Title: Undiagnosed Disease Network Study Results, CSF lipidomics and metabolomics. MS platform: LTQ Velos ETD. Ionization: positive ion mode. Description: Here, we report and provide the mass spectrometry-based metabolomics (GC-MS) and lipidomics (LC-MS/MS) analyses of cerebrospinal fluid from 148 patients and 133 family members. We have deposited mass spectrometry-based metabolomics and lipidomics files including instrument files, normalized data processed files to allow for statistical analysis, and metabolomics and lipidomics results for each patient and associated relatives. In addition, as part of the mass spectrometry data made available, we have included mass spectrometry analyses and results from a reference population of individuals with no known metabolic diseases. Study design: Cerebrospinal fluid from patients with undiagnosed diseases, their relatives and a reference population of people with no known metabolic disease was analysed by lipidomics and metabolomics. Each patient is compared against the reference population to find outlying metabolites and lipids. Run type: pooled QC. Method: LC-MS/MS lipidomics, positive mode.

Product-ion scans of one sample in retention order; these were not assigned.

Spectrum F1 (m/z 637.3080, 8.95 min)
s over 50%	581.2435
m 15 to 50%	393.0878	525.1808
w up to 15%	337.0249	353.1888	469.1189	637.3001

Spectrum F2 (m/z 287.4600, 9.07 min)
s over 50%	135.0810
w up to 15%	95.1198	149.0966	177.0683	229.1946	269.2275

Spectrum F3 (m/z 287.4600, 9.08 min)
s over 50%	135.0450
m 15 to 50%	269.1606
w up to 15%	149.1231	213.0483	227.2180	231.2123	259.2971

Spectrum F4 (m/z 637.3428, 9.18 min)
s over 50%	353.1887	581.2872	637.3446
m 15 to 50%	525.2260
w up to 15%	165.0316	241.0633	297.1259	393.0876	525.1601	581.2157

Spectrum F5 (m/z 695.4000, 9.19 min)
s over 50%	637.3433
m 15 to 50%	581.2797	695.3959
w up to 15%	353.1888

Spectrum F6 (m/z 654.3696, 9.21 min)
s over 50%	637.3227
w up to 15%	184.1326	569.1219	594.3713	596.4014	598.2561	636.4528

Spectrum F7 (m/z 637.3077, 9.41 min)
s over 50%	637.3061
m 15 to 50%	581.2436
w up to 15%	147.1174	337.0249	353.1885	363.1728	393.0876	449.1506	469.1187	525.1809

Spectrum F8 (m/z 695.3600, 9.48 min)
s over 50%	184.0738
w up to 15%	185.0776	637.3046

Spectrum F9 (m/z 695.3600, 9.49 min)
s over 50%	184.0292
m 15 to 50%	185.0387	621.3524	635.4203	637.3839	677.3852
w up to 15%	457.1776	565.3262	651.1519	687.0138

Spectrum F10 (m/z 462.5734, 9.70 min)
s over 50%	145.0723
m 15 to 50%	143.0822
w up to 15%	144.0661	162.0989

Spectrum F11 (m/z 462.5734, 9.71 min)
s over 50%	145.0834
m 15 to 50%	143.0770
w up to 15%	146.0490

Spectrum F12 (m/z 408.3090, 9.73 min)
s over 50%	221.1720	250.1886	266.2042	362.3393
m 15 to 50%	220.1733	222.1920	249.1424	406.3323
w up to 15%	390.3570	391.2746

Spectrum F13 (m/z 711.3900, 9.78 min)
s over 50%	369.1837
m 15 to 50%	447.1714
w up to 15%	621.3120	652.3676	653.3402

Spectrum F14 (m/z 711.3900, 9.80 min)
s over 50%	653.3508
m 15 to 50%	652.5130
w up to 15%	369.1444	651.2727	693.4997	702.8575

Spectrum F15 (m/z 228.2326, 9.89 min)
s over 50%	193.1332	211.2559
m 15 to 50%	210.1705
w up to 15%	123.1334	147.1738	168.2168	169.0620	170.1737	184.2220	192.1771

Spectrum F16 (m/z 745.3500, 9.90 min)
s over 50%	631.2369	687.2994
m 15 to 50%	133.0860	184.0739	745.3521
w up to 15%	104.1065	177.1116	227.1793	312.9790	712.6323

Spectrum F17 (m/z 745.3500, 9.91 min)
s over 50%	687.2528
w up to 15%	727.4276	728.6067

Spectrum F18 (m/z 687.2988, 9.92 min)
s over 50%	387.1503	575.1749	631.2375
m 15 to 50%	198.9929	331.0872	519.1119	687.3007
w up to 15%	239.0476

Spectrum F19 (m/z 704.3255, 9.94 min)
s over 50%	687.3398	695.3091
m 15 to 50%	696.0135
w up to 15%	569.0930	686.6620

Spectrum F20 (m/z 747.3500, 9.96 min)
s over 50%	688.3148	689.2957
m 15 to 50%	687.1947	729.3762	739.0548
w up to 15%	560.4219	613.1016	662.1193	730.0532	730.6688

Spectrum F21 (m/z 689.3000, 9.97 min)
s over 50%	389.1472	577.1718	633.2352
m 15 to 50%	200.9896	333.0841	388.1535	521.1091	576.1779	632.2404	689.2989

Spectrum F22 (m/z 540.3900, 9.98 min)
s over 50%	184.0738
m 15 to 50%	104.1071	185.0773	186.0782	540.3935
w up to 15%	105.1104	522.3833

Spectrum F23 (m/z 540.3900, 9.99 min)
s over 50%	522.3898
m 15 to 50%	184.0620	521.4167
w up to 15%	185.0494	186.0554	520.4283	523.3634

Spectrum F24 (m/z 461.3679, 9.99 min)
s over 50%	163.1172	205.1058	206.1118	223.1387
m 15 to 50%	162.1111	401.3477
w up to 15%	164.1012	191.1124	204.0998	400.3416

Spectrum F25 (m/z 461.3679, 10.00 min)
s over 50%	223.1455	429.3709
m 15 to 50%	205.1614	206.1408	401.3692	428.4686	443.3815
w up to 15%	222.2523	400.3465	442.4071

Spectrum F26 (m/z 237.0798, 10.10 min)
s over 50%	219.1640
m 15 to 50%	104.0533	179.1126
w up to 15%	109.0272	123.1140	159.1334	177.2033	191.2446	201.2288	220.1438

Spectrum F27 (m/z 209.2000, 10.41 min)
s over 50%	149.0612	167.0127	191.1312
m 15 to 50%	135.1694	139.1564	151.1996	152.1838	182.2204
w up to 15%	153.1717	181.2330

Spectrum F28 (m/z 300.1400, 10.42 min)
s over 50%	283.1413
m 15 to 50%	241.0298	282.2709
w up to 15%	205.1116	212.2223	243.9445	255.2872	257.2293	258.2805	268.3215

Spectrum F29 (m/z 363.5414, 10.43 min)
s over 50%	90.1263
m 15 to 50%	114.1296	208.2563	346.4304	356.3622

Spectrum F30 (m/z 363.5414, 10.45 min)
s over 50%	347.1749
m 15 to 50%	344.6807
w up to 15%	247.2204	307.1984	318.9535

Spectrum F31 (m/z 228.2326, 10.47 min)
s over 50%	228.2353
w up to 15%	102.0643	169.1904	170.1580	182.1023	185.9248	192.2272	193.2151	210.1390	211.2655

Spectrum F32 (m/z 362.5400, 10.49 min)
s over 50%	90.1262	116.0534
m 15 to 50%	111.0776	141.1595	167.8747	192.9490	213.7920	306.1258	354.2586	359.0024

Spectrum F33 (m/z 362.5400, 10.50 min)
s over 50%	346.3731
m 15 to 50%	151.1017	302.3608	305.1408	306.1205
w up to 15%	116.0395	133.0898	152.1378	238.2450	319.1831

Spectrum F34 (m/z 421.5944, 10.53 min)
s over 50%	403.2854
m 15 to 50%	361.2742	363.2822	365.2379	404.1926
w up to 15%	239.1929	271.3004	337.1733	375.2433	385.1954

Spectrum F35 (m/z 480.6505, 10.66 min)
s over 50%	480.6513
m 15 to 50%	134.1341
w up to 15%	133.1279	162.1434	163.1496	179.1701	180.1761

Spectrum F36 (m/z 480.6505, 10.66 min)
s over 50%	434.6529	462.6740
m 15 to 50%	134.1378	433.7005	461.7741
w up to 15%	133.1138	135.1636	163.1478	180.2014

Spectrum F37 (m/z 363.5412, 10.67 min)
s over 50%	116.0535	123.0808	149.0242	153.1028
m 15 to 50%	90.1278	103.0408	109.1014	303.1542	361.1601

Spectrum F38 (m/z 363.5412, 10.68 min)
s over 50%	345.3755
m 15 to 50%	247.1425
w up to 15%	99.1183	195.2266	275.1843	301.2974	303.2290	305.2332	335.3668	347.2522

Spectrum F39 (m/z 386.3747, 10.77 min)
s over 50%	368.3360	369.2867
m 15 to 50%	331.2479
w up to 15%	133.1182	134.1708	197.1058	255.1962	330.3579	343.0383	351.2974

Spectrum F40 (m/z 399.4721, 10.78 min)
s over 50%	299.1490	311.3021
m 15 to 50%	199.0819	381.2341
w up to 15%	115.0935	255.1814	339.1823	353.2863	376.4420	382.2697

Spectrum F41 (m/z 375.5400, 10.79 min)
s over 50%	357.4219
m 15 to 50%	319.0400	358.2008
w up to 15%	151.1527	227.0568	287.0333	315.2133	317.2932	339.2956	359.0606

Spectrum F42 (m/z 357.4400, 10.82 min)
s over 50%	357.4400
w up to 15%	356.3514	356.4343	357.1483	357.3272	357.3505

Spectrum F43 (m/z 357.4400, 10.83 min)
s over 50%	339.1410
m 15 to 50%	225.1103	269.1363	283.1928	296.9783	311.3708	340.1796
w up to 15%	245.2033	265.2873	321.2971

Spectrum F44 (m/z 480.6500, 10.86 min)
s over 50%	463.3525
m 15 to 50%	462.2891
w up to 15%	134.1382	167.9614	420.3831	421.3042	422.2135	423.3071	464.2342	472.1898

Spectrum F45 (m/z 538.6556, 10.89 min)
s over 50%	206.1555
m 15 to 50%	132.0962	132.1184	146.1120
w up to 15%	131.1122	238.1820

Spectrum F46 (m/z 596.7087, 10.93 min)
s over 50%	146.1113	206.1555
m 15 to 50%	132.0961	154.0830	198.2346	211.0300	296.8679	476.6980	489.4089	532.4738

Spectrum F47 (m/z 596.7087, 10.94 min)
s over 50%	538.6366
w up to 15%	537.6506	579.4749

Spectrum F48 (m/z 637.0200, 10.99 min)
s over 50%	581.2439
m 15 to 50%	525.1837
w up to 15%	220.1819	248.7692	329.2468	330.2466	337.0263	393.0809	544.5690	619.4049

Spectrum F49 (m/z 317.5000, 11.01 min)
s over 50%	126.1491	277.7680	298.8740
m 15 to 50%	79.9812	109.1381	124.1245	159.1722	217.1935	223.2162	309.1843

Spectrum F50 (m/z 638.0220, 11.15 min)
s over 50%	323.2257
m 15 to 50%	311.2919	341.2383	527.1914	582.2468	583.2538
w up to 15%	100.1213	119.8746	142.9051	291.7610

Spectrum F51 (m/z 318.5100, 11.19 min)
s over 50%	80.1007	110.0797	124.1066	165.1755	174.1846
m 15 to 50%	156.8416	220.2584	259.2464	300.9535

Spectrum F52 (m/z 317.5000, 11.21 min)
s over 50%	95.1160	111.1333
m 15 to 50%	112.1489	126.1317	127.1717
w up to 15%	97.0391	137.1692	155.1676	255.3134	299.1542

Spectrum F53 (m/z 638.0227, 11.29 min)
s over 50%	581.2502	582.2189	629.1373
m 15 to 50%	629.9875
w up to 15%	526.1901	553.1370	578.2439	619.2976	620.2540	621.3206

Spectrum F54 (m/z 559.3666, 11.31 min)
s over 50%	503.2108	541.3685	542.3281
m 15 to 50%	499.3711	504.0544	523.3984
w up to 15%	327.3072	501.0280	515.2803	549.9494

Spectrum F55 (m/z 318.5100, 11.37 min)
s over 50%	102.1359	170.1100	222.9018	301.2111	316.1992
m 15 to 50%	99.1272	174.2131	198.2319	204.1622	295.9100

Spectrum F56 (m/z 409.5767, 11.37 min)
s over 50%	109.1332
w up to 15%	378.1585

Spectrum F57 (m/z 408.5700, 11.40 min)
s over 50%	108.1049	109.0890
m 15 to 50%	375.7039

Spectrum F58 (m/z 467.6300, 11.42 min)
s over 50%	227.0854	306.1773	407.2177	449.3592
m 15 to 50%	339.2321	365.2289	403.2734	408.3086	450.3535	451.4048

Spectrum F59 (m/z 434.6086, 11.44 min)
s over 50%	134.1340

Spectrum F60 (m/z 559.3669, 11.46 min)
s over 50%	503.1973
m 15 to 50%	541.3797
w up to 15%	499.0095	501.2523	504.2342	523.2784	542.3824
